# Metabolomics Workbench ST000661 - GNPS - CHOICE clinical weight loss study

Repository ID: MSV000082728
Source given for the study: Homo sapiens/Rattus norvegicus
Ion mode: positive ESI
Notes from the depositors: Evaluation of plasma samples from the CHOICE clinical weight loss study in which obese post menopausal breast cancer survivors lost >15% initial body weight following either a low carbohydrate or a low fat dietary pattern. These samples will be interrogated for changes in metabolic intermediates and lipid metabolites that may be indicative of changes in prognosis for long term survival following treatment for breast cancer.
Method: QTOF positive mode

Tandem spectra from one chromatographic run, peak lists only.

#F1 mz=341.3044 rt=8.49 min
m/z 341.308(100) 259.070(21) 161.853(11) 59.060(2).

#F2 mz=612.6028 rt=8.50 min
m/z 264.269(100) 339.289(55) 577.521(19) 313.275(18) 236.229(8) 265.250(3).

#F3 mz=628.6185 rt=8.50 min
m/z 628.619(100) 236.239(4).

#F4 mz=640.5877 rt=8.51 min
m/z 605.547(100) 341.304(14) 339.290(13) 640.582(12) 605.591(6) 195.039(5) 341.334(4) 264.267(2).

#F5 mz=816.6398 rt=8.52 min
m/z 184.073(100) 816.640(53) 195.036(49) 185.076(21) 814.135(9) 781.550(4) 758.567(4) 654.655(3) 604.605(3) 116.967(3) 798.675(3) 758.589(3).

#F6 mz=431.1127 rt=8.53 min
m/z 237.082(100) 195.036(64) 116.969(17) 431.117(6) 134.979(4).

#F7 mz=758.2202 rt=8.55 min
m/z 758.223(100) 281.052(19) 503.108(15) 429.089(10) 341.019(9) 355.071(6) 415.036(6) 221.084(4) 207.032(2) 147.066(2) 326.968(2) 266.999(1) 295.103(1) 299.063(1) 475.007(1) 741.205(1) 400.983(1) 359.029(1).

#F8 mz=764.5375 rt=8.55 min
m/z 579.533(100) 764.545(75) 282.279(9) 340.283(4) 281.054(4) 385.280(3) 746.537(2).

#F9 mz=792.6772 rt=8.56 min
m/z 792.673(100) 493.384(27) 603.527(16) 495.407(14) 491.373(12) 310.313(12) 184.072(9) 519.397(8) 385.273(8) 577.512(6) 607.569(5) 732.577(5) 651.539(3) 519.428(2) 493.408(2) 308.295(2) 774.545(1) 696.599(1).

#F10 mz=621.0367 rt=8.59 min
m/z 621.045(100) 427.013(90) 603.029(41) 324.911(17) 232.981(12) 500.919(6) 279.290(6) 366.948(4) 146.873(4) 342.926(3) 473.046(2).

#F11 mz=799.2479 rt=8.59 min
m/z 411.046(100) 217.017(57) 605.073(29) 587.054(21) 781.085(9) 393.036(3).

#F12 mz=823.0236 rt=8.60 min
m/z 628.995(100) 452.976(15) 823.015(15) 658.983(11) 628.611(10) 740.991(9) 542.888(9) 805.046(8) 586.944(7) 393.042(5) 627.014(5) 217.021(5) 628.004(3) 659.017(2) 525.417(2).

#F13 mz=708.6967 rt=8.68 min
m/z 708.704(100) 648.548(19) 59.064(18) 631.313(9) 691.487(5) 593.503(4).

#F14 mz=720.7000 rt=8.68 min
m/z 720.695(100) 579.543(71) 59.064(15) 184.073(9) 702.580(4) 59.078(3) 296.302(2).

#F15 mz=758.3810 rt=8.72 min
m/z 758.383(100) 184.072(10) 503.116(4) 341.023(2) 281.049(1) 429.095(1) 415.043(1) 429.109(1) 221.084(1).

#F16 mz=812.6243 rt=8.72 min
m/z 812.616(100) 184.073(17) 627.534(5) 618.008(3) 339.290(3) 185.078(2) 794.640(2) 734.543(1) 474.380(1) 207.998(1) 125.001(1) 727.562(1).

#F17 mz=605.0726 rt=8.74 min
m/z 217.018(100) 411.049(70) 587.048(24) 605.068(4) 521.842(4) 217.043(3).

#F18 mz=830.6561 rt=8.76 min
m/z 184.073(100) 195.037(55) 689.641(14) 812.033(13) 723.340(13) 647.492(12) 771.490(8) 185.079(8) 125.000(6) 441.983(6) 499.089(5).

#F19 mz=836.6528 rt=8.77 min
m/z 836.655(100) 361.273(19) 642.617(16) 476.395(8) 653.616(4) 642.654(4) 476.377(4) 184.074(3) 217.025(3) 269.222(3) 777.582(3) 484.288(2) 695.646(2) 651.523(2) 777.600(1) 777.522(1) 653.550(1) 653.590(1).

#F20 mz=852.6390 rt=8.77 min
m/z 658.607(100) 793.606(32) 184.073(23) 792.573(18) 217.016(14) 549.357(7) 762.509(6) 522.269(5) 598.484(3).

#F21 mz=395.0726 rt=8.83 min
m/z 201.043(100) 395.072(51) 140.986(13) 98.943(8) 219.056(5) 232.982(4) 335.042(3) 292.998(3) 190.901(3).

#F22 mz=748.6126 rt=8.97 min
m/z 748.611(100) 432.352(13) 672.622(7) 492.382(7) 731.587(4) 713.616(3) 432.387(2) 184.075(1).

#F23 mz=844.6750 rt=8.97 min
m/z 844.680(100) 195.036(79) 786.602(8) 184.073(7) 632.632(6) 116.967(5) 784.597(3) 827.723(2) 841.941(2).

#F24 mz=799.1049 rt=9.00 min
m/z 411.045(100) 217.018(54) 605.075(29) 587.056(16) 799.102(13) 781.087(6) 393.035(2).

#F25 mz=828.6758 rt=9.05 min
m/z 828.681(100) 195.036(61) 645.480(19) 769.478(15) 184.076(10) 741.488(7) 576.417(6) 116.964(4) 645.534(3) 217.020(3).

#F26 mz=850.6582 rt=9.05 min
m/z 656.624(100) 815.681(33) 799.629(33) 686.661(26) 184.072(24) 217.019(10) 790.597(9) 686.635(9) 295.061(9) 755.383(5).

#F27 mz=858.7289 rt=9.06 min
m/z 858.722(100) 195.036(28) 184.074(12) 793.546(3) 116.969(3) 775.533(1) 646.650(1) 855.992(1) 798.453(1) 798.528(1).

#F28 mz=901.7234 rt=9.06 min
m/z 842.612(100) 309.225(45) 601.533(37) 184.074(31) 195.037(26) 575.510(26) 858.729(26) 841.321(25) 804.516(25) 707.516(23) 602.517(16) 575.493(16) 841.370(13) 835.668(13) 59.062(11) 237.084(10) 883.734(6) 842.661(6).

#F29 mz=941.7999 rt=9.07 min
m/z 941.800(100) 184.073(18) 906.771(4) 685.579(4) 923.756(3) 881.545(3) 883.742(2) 747.609(2) 938.818(2) 923.803(2) 881.571(1) 881.642(1) 881.401(1) 881.594(1) 821.485(1).

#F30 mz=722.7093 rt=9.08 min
m/z 722.713(100) 59.065(12) 686.639(11) 369.362(4) 581.557(4) 671.575(3) 646.670(3) 704.681(2) 663.443(2) 291.227(2) 479.418(2) 686.574(1) 451.217(1).
